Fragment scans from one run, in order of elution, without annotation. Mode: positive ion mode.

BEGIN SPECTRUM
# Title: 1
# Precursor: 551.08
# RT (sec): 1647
 Peak m/z         I
 534.2180     19.86
 533.1962    100.00
 532.4357     15.00
 505.2513     30.71
 504.4662     18.02
 503.2517     36.47
 501.1085     16.99
 487.1055     55.57
 473.1038     13.49
 459.1239     21.30
END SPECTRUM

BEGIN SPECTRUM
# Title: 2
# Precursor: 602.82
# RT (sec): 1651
 Peak m/z         I
 575.3676     26.07
 574.2065    100.00
 530.2639     31.62
 529.3094     26.42
 528.2123     85.60
 498.3344     50.10
 482.2611     21.18
 430.1712     22.94
 384.2669     18.66
 305.2200     18.16
END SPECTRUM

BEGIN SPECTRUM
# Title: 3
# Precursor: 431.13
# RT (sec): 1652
 Peak m/z         I
 403.1443     20.92
 402.1572    100.00
 326.1649     12.89
 305.1828      5.38
END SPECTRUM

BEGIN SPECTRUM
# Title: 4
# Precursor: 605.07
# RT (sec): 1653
 Peak m/z         I
 587.5005     59.91
 586.4270     36.04
 576.2723    100.00
 572.2709     32.18
 559.2980     44.12
 558.1176     36.18
 545.5057     24.19
 530.1980     38.35
 500.3017     34.30
 437.3512     39.67
END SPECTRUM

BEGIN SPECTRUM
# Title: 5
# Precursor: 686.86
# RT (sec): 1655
 Peak m/z         I
 669.4932     82.86
 668.4790     70.26
 667.4681    100.00
 658.2963     44.36
 657.3112     91.11
 655.4651     44.75
 641.5009     53.03
 639.5087     44.56
 627.4869     77.64
 403.3735     49.17
END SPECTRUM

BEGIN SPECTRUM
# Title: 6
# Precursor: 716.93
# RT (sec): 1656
 Peak m/z         I
 699.4685     16.53
 698.5294     17.24
 697.4042     16.75
 657.4462     17.11
 434.1863     21.30
 433.1565     39.60
 430.2097     14.44
 347.1319     12.76
 309.2712     23.79
 308.2053    100.00
END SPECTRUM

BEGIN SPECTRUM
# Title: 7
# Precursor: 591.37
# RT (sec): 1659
 Peak m/z         I
 574.3656     27.12
 573.4723    100.00
 572.6138     56.49
 562.2939     27.71
 559.3757     33.20
 546.2957     44.34
 545.4526     33.42
 309.3328     74.56
 308.3308     91.94
 305.2595     34.01
END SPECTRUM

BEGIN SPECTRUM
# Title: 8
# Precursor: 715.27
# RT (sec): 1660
 Peak m/z         I
 697.4174     16.86
 696.1929     14.88
 669.4146     11.19
 668.3131     18.15
 433.3203     32.47
 432.2996     26.10
 431.2989     14.72
 430.3028     13.18
 308.2036    100.00
 305.1417     11.60
END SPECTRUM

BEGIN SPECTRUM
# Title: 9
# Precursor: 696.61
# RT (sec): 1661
 Peak m/z         I
 669.5128      4.18
 414.4637     17.68
 413.3364     79.79
 389.2509    100.00
 331.0299      5.81
 330.1666     20.36
 306.1222      5.99
 305.1859     25.02
 264.0262      7.32
END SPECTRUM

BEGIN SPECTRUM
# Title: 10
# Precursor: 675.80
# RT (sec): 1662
 Peak m/z         I
 661.6443     31.18
 658.7280     47.05
 624.5671     26.05
 450.4262     39.23
 430.1678     26.56
 393.4293     70.65
 391.2073     52.83
 390.1966     47.73
 389.1295     37.18
 308.2922    100.00
END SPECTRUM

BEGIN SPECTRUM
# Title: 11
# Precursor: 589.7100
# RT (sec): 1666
 Peak m/z         I
 572.5336     73.10
 571.5546    100.00
 557.4510     28.20
 544.4581     24.00
 543.4586     37.13
 531.4637     26.93
 485.4083     21.58
 307.2482     93.02
 306.1605     30.37
 305.1068     41.87
END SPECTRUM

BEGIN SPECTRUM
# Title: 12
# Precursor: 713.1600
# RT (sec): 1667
 Peak m/z         I
 696.7438      8.07
 695.6676     26.68
 694.6664     15.09
 693.5760     11.11
 685.4177      8.22
 683.4597      9.63
 679.5391      8.44
 655.6290     10.46
 431.2665      7.60
 430.1562    100.00
END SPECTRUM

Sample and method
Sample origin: Mus musculus
Acquired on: LTQ FT
Study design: Mouse embryo tissue sections at embryonic day 12.5 or 15.5 were analysed by nanoDESI mass spectrometry with data-dependent MS/MS. Different embryonic regions (spinal cord, motor pool, limb, abdomen, trunk) and solvents were sampled, covering phospholipids and small metabolites.
Material: motor pool tissue section
Dataset: mouse embryo tissue section nanoDESI data dependent collection
